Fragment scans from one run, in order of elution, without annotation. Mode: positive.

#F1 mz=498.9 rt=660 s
Product m/z	relative abundance
227.0	999
294.9	178
362.9	177
159.0	156
363.9	108
229.0	83
496.8	77
496.6	76
430.9	73
429.2	70
138.8	61
415.0	58
164.1	55
166.5	55
228.0	55
241.1	53
244.0	53
461.3	52
464.2	52
227.6	37

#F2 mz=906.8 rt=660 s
Product m/z	relative abundance
227.0	999
702.9	261
634.9	250
362.9	232
430.9	200
566.9	181
838.8	149
770.8	141
363.9	99
395.0	94
498.9	82
263.1	79
838.9	74
333.2	73
368.9	73
636.9	71
257.0	70
364.9	70
721.9	68
635.9	67
104.3	65
227.9	65

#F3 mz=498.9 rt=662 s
Product m/z	relative abundance
227.0	999
362.9	198
159.0	159
228.0	80
495.6	67
158.9	52
252.9	51
294.9	49
365.2	49
496.3	45
496.4	44
60.6	43
209.1	43
462.3	40
91.0	39
455.0	38
235.1	37
318.3	37
363.9	36
497.2	33
294.9	32
496.8	32

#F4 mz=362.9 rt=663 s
Product m/z	relative abundance
227.0	999
159.0	788
207.0	70
363.2	65
160.0	62
321.1	52
113.6	50
228.0	49
363.3	48
47.5	46
295.1	46
360.1	46
361.2	40

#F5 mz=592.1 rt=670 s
Product m/z	relative abundance
592.1	999
226.9	261
159.0	163
361.1	113
362.9	104
589.4	100
588.4	97
555.4	95
556.3	93
592.4	82
312.3	79
430.9	77
397.1	75
48.7	73
238.1	73
590.4	71
177.8	70
263.2	70
371.2	70
420.9	70
429.3	68
235.1	66

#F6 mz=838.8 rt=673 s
Product m/z	relative abundance
227.0	999
566.9	644
702.9	486
430.9	446
498.9	285
362.9	226
634.9	151
635.9	119
770.9	117
838.8	115
703.9	102
228.0	90
432.9	80
159.0	76
431.9	73
416.7	67
725.5	64
363.0	61
655.7	59
363.9	57
701.0	56
160.0	52

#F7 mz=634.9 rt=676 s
Product m/z	relative abundance
227.0	999
362.9	717
430.9	711
159.0	339
431.9	216
498.9	174
294.9	165
363.9	129
432.9	108
216.9	87
317.2	85
61.9	83
296.0	83
283.3	78
438.2	78
91.0	74
540.6	74
635.1	74
229.0	72
242.6	72
228.0	70
431.1	70

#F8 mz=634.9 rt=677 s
Product m/z	relative abundance
362.9	999
227.0	765
159.0	655
430.9	591
498.9	217
363.9	195
294.9	160
598.4	148
566.9	129
634.5	121
631.4	111
533.8	103
632.0	98
402.9	94
434.3	90
229.0	88
599.9	88
548.4	84
532.4	82
431.9	80
632.5	80
599.4	78

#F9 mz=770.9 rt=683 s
Product m/z	relative abundance
227.0	999
362.9	397
430.9	302
498.9	212
159.0	187
566.9	176
634.9	134
702.9	113
294.9	100
363.9	91
499.9	74
567.9	71
143.1	64
248.9	59
53.7	55
568.9	55
515.9	53
608.9	53
147.0	51
431.9	51
161.0	50
709.8	49

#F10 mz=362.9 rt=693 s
Product m/z	relative abundance
227.0	999
159.0	838
363.2	205
228.0	171
121.1	106
80.6	92
303.2	92
91.0	88
147.0	87
151.0	87
305.6	83
360.2	83
160.0	76
292.1	76
300.9	71
361.1	69
163.0	67
209.1	65
361.2	64
294.9	50
161.0	42

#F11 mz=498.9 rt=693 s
Product m/z	relative abundance
227.0	999
362.9	196
159.0	180
294.9	101
430.9	76
495.3	50
305.2	41
496.6	41
454.1	40
496.8	40
498.9	38
92.1	37
277.2	37
465.3	37
466.8	37
496.3	37
204.1	36
216.9	35
59.6	34
496.4	34
229.0	31

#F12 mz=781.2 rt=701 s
Product m/z	relative abundance
781.2	999
779.5	155
227.0	136
186.1	110
556.9	88
378.9	73
781.4	70
159.0	69
430.9	67
498.9	67
651.1	66
718.8	66
686.5	63
388.8	61
625.4	60
771.8	60
303.0	58
243.9	57
459.1	57
518.2	57
531.6	57
228.0	55

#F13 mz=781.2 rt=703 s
Product m/z	relative abundance
781.2	999
227.0	229
779.5	87
362.9	65
159.0	61
228.0	58
719.9	53
430.9	50
781.0	42
244.0	41
121.0	38
566.9	36
747.0	35
73.3	35
371.2	35
107.0	34
325.2	33
390.7	33
339.2	30
447.9	30
735.8	30
342.9	30

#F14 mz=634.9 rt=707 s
Product m/z	relative abundance
362.9	999
227.0	900
159.0	754
430.9	630
498.9	221
566.9	136
228.0	134
294.9	110
47.8	108
363.9	103
165.1	96
208.0	96
533.9	89
591.0	84
172.5	82
429.2	80
432.9	78
500.9	78
181.2	77
160.0	75
225.3	73
634.9	73

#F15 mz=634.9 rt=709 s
Product m/z	relative abundance
227.0	999
430.9	890
362.9	817
159.0	540
498.9	237
634.9	147
294.9	124
566.9	120
228.0	113
432.9	100
333.1	86
499.9	80
598.4	80
364.9	78
632.4	76
158.9	71
428.9	67
160.6	64
631.4	64
363.9	62
633.4	62
228.9	60

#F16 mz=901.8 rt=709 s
Product m/z	relative abundance
227.0	999
430.9	380
362.9	253
770.9	238
498.9	195
702.9	132
838.8	129
634.9	93
390.9	80
218.9	77
294.9	77
804.8	77
608.9	72
766.8	71
541.9	69
159.0	66
625.9	64
834.8	64
515.0	63
369.2	61
421.9	61
465.2	61

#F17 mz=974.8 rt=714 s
Product m/z	relative abundance
227.0	999
362.9	380
702.9	233
159.0	213
838.8	198
430.9	142
566.9	142
703.9	135
228.0	132
770.8	123
294.9	112
431.9	97
634.9	91
906.8	79
216.9	69
818.3	65
152.9	63
236.0	63
498.9	62
974.8	60
364.9	59
704.9	59

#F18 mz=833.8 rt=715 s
Product m/z	relative abundance
227.0	999
702.9	367
566.9	351
430.9	239
362.9	174
159.0	151
498.9	143
634.9	109
770.8	94
61.3	86
695.5	82
352.9	80
393.2	80
294.9	76
321.2	76
829.6	76
224.0	75
229.0	75
229.2	75
769.0	71
570.8	69
284.9	67

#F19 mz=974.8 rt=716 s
Product m/z	relative abundance
227.0	999
362.9	444
702.9	370
770.8	289
838.8	221
703.9	187
430.9	180
159.0	164
839.8	128
294.9	115
634.9	93
81.6	74
573.9	73
363.0	71
373.1	71
940.8	71
297.0	70
368.9	70
567.9	70
771.8	68
872.8	68
91.0	67

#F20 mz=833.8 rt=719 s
Product m/z	relative abundance
227.0	999
362.9	352
566.9	327
702.9	318
430.9	274
634.9	223
498.9	125
770.8	104
539.4	98
469.9	87
385.9	85
216.9	79
269.0	78
291.1	76
522.3	76
347.0	72
431.9	72
159.0	70
287.0	70
371.2	70
626.8	70
350.2	68

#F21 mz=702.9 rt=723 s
Product m/z	relative abundance
227.0	999
430.9	947
159.0	301
362.9	301
498.9	281
566.9	278
431.9	155
634.9	107
702.9	78
228.0	73
101.1	58
363.9	49
243.9	47
162.0	46
493.3	45
483.3	44
499.9	43
567.9	43
393.3	42
635.9	42
162.9	41
142.7	40

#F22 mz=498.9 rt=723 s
Product m/z	relative abundance
227.0	999
159.0	284
362.9	130
228.0	82
294.9	82
461.0	73
496.4	71
364.9	65
496.3	65
431.9	51
430.9	45
91.0	44
125.0	42
496.8	42
216.6	37
361.3	37
463.3	35
495.6	35
296.0	34
353.1	34

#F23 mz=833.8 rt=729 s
Product m/z	relative abundance
227.0	999
362.9	521
430.9	424
770.9	412
702.9	353
159.0	208
566.9	206
634.9	193
294.9	168
498.9	138
379.9	134
336.9	113
354.9	113
737.3	111
696.9	106
762.9	104
804.8	100
501.1	97
833.5	95
830.6	93
692.8	91
833.5	91

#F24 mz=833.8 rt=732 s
Product m/z	relative abundance
227.0	999
430.9	490
362.9	433
634.9	347
702.9	318
566.9	236
770.8	196
833.5	164
159.0	149
228.0	126
804.8	103
433.9	97
762.8	90
110.4	88
120.2	88
425.1	88
566.8	88
770.9	88
294.9	86
420.9	86
422.9	86
740.9	86

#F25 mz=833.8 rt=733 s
Product m/z	relative abundance
227.0	999
430.9	519
702.9	492
362.9	420
566.9	174
770.9	164
488.9	138
833.5	136
431.9	128
446.9	102
294.9	98
498.9	96
429.1	92
703.9	88
159.0	86
830.6	82
422.9	80
352.9	78
53.3	76
488.9	76
761.5	76
761.6	76

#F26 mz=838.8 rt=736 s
Product m/z	relative abundance
227.0	999
566.9	491
430.9	408
702.9	335
362.9	245
159.0	205
770.8	205
634.9	136
294.9	108
431.9	84
498.9	73
703.9	48
567.9	47
433.0	44
378.9	42
838.5	41
272.7	41
499.9	39
226.9	38
771.9	37
160.0	35
581.0	35

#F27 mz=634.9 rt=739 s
Product m/z	relative abundance
227.0	999
362.9	979
430.9	958
159.0	519
294.9	239
566.9	170
160.0	154
498.9	149
228.0	138
363.9	109
632.5	104
226.9	74
388.9	74
500.9	74
634.9	74
108.3	72
264.1	70
350.8	70
499.9	70
125.6	68
135.2	66
69.6	65

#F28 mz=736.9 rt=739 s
Product m/z	relative abundance
227.0	999
430.9	475
362.9	305
566.9	197
498.9	170
736.5	141
363.9	114
465.2	105
159.0	94
600.9	94
432.9	85
702.9	83
734.9	83
199.7	81
434.3	81
603.0	81
634.9	81
227.0	78
358.4	78
577.4	78
598.9	78
514.9	56

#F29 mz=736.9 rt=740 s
Product m/z	relative abundance
227.0	999
362.9	382
430.9	336
634.9	127
736.5	127
566.9	122
498.9	118
353.3	106
650.8	95
600.9	93
218.9	87
360.3	87
702.9	87
604.9	85
669.1	85
733.5	85
243.9	82
498.4	82
159.0	80
493.9	80
736.8	76
302.8	74

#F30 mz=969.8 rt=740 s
Product m/z	relative abundance
227.0	999
362.9	620
702.9	224
294.9	222
838.8	212
430.9	209
566.9	207
770.9	145
498.9	138
967.6	136
703.9	126
396.9	111
118.4	96
694.8	92
804.8	92
363.0	90
447.9	86
357.0	84
839.8	84
799.9	82
903.8	82
969.6	82

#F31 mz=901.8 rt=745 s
Product m/z	relative abundance
227.0	999
430.9	206
498.9	199
362.9	168
770.8	163
159.0	118
702.9	114
228.0	102
634.9	102
566.9	94
446.9	91
206.9	88
178.2	85
838.8	81
294.9	78
760.8	75
357.1	70
391.3	67
762.8	64
635.0	62
496.9	61
248.1	60

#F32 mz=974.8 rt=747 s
Product m/z	relative abundance
227.0	999
430.9	530
838.8	439
362.9	380
702.9	354
159.0	271
566.9	220
294.9	184
770.9	180
634.9	178
906.8	160
99.4	115
703.9	111
974.8	105
160.0	95
839.9	95
181.9	93
636.9	91
635.9	89
651.9	89
896.8	89
807.8	87

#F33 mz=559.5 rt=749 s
Product m/z	relative abundance
559.5	999
559.4	273
227.0	267
159.0	163
216.9	142
422.9	140
352.9	133
294.9	123
331.2	87
381.3	87
176.2	80
330.8	80
512.7	76
557.4	76
300.9	63
430.9	55

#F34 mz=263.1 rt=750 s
Product m/z	relative abundance
263.1	999
261.1	377
263.2	207
261.0	145
66.1	109
147.1	107
263.1	107
181.0	100
261.2	96
243.1	92
191.0	89
242.9	79
97.9	75
241.0	75
261.1	70

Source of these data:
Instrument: maXis
Preparation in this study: Compounds in DMSO at 10 mM, pooled from plate wells, analysed by LC-MS/MS on a maXis qTOF.
Study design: A reference library of FDA-approved and NIH clinical collection drugs dissolved in DMSO was analysed by LC-MS/MS to build spectral library entries. Each run holds pooled compounds from plate wells, so there is no biological comparison.
Sample: run type: standard; extract: DMSO; material: pooled drug library compounds in DMSO; source collection: NIH clinical collection plate
Dataset: FDA(Selleckchemicals) NIHcollectionIandII
Accession: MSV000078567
